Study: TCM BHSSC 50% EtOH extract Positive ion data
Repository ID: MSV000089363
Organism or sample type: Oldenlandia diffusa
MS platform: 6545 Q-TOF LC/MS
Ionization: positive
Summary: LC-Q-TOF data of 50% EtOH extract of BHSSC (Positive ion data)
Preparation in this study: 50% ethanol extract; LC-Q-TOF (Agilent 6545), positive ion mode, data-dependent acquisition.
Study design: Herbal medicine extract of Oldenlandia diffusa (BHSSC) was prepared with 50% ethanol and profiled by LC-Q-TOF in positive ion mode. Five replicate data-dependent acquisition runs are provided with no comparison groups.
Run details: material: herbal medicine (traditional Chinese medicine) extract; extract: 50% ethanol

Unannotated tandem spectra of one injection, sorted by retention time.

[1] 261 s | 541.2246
104.107 23
109.072 9
113.986 5
138.064 8
147.040 19
149.056 6
160.082 13
172.097 3
173.019 3
174.070 15
188.080 18
189.087 14
199.144 5
201.035 10
211.147 11
219.099 28
220.104 41
256.086 13
257.044 13
275.081 7
276.088 8
285.109 10
297.158 21
305.040 12
335.097 5
363.211 12
389.136 7
541.225 100

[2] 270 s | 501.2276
105.068 6
109.065 5
115.037 7
123.078 8
127.025 6
131.050 7
133.065 100
135.079 14
141.066 7
145.027 8
147.040 7
149.096 8
154.048 6
163.111 45
165.001 7
189.126 29
191.143 23
199.026 5
207.135 35
269.150 6
286.147 11
295.057 5
321.201 5
335.093 10
347.126 6
349.119 7
360.115 10
439.230 5

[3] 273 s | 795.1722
119.047 5
147.041 9
175.039 3
177.053 16
177.123 7
181.049 4
281.140 5
287.054 12
303.045 7
311.090 6
312.130 4
315.084 3
317.125 4
386.169 6
493.130 100
503.121 7
544.245 3
795.169 19

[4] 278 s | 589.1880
104.069 19
110.068 16
120.082 16
123.113 11
130.047 10
147.045 9
151.039 15
154.094 13
156.040 13
156.075 10
163.039 27
164.040 10
185.096 15
201.050 26
207.080 16
215.067 100
216.976 18
231.028 31
244.131 12
257.081 15
261.028 18
277.085 13
310.071 9
383.111 9
394.124 45
407.139 16
441.711 19
441.731 11

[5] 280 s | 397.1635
105.070 88
107.087 40
109.061 28
119.048 100
123.044 11
123.078 17
131.070 15
138.126 7
145.097 9
147.044 13
151.005 29
163.075 48
172.051 8
173.096 25
179.067 16
182.103 14
186.128 24
200.082 7
219.064 25
232.157 21
234.006 23
249.168 37
258.035 16
267.123 30
309.111 13
310.087 9
322.127 13

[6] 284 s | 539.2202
109.064 5
133.065 5
137.059 100
138.063 33
151.075 4
155.048 4
161.060 16
162.062 6
175.075 23
176.078 18
187.074 19
188.078 6
199.075 11
200.077 7
204.087 8
219.079 9
220.082 13
232.080 5
248.082 6
251.106 27
252.109 43
264.109 5
279.103 14
280.103 13
291.099 6
311.128 6
312.131 10
407.167 5

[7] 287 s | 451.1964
133.065 17
135.081 21
137.059 100
138.052 26
142.086 14
145.066 19
147.044 25
148.048 41
149.098 32
167.106 26
188.107 18
193.064 41
194.053 14
203.139 32
208.111 22
211.069 19
213.093 15
221.059 19
237.090 27
277.039 15
329.178 20
346.109 27
349.160 17
354.151 14
367.169 21
393.188 29
445.140 14
451.199 18

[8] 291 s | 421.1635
107.045 22
112.038 24
115.054 16
131.089 32
135.082 19
145.028 47
145.097 11
147.045 16
147.078 11
170.003 11
173.095 9
182.985 13
189.125 9
196.130 12
198.066 12
212.075 11
236.109 12
240.060 28
241.087 22
249.965 14
260.101 19
270.141 9
287.055 28
312.971 10
329.169 14
339.975 33
340.971 100
341.977 37

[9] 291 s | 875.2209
121.065 10
138.089 12
167.075 5
182.130 6
207.064 100
247.185 6
287.054 10
293.095 4
303.049 43
357.979 8
557.225 11
627.259 7
727.741 4
814.462 24

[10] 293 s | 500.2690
107.085 20
110.060 37
113.021 18
125.061 23
127.037 13
127.111 12
131.048 18
135.078 8
145.027 20
151.109 12
153.126 100
172.133 27
185.990 14
188.066 23
207.085 24
214.995 31
219.054 25
223.048 39
226.094 28
236.126 14
238.054 11
246.149 17
249.077 22
260.989 18
289.085 21
297.074 14
324.998 24
482.281 11

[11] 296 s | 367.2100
105.066 16
107.046 5
109.065 16
110.071 17
111.042 22
111.078 34
118.064 27
119.050 16
121.099 27
123.082 11
127.041 40
135.078 23
137.046 28
137.065 75
147.044 100
165.068 11
169.013 35
182.084 19
188.071 14
204.056 16
228.022 29
229.034 46

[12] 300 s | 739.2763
119.049 3
125.026 3
143.108 4
158.090 5
175.039 3
189.053 4
251.115 3
271.117 13
283.091 3
319.114 4
322.828 2
333.170 4
342.211 2
363.073 3
369.145 3
371.168 20
379.061 4
407.118 5
465.184 2
473.200 2
481.199 7
487.213 4
494.159 4
515.210 59
533.211 6
577.199 4
695.366 4
739.275 100
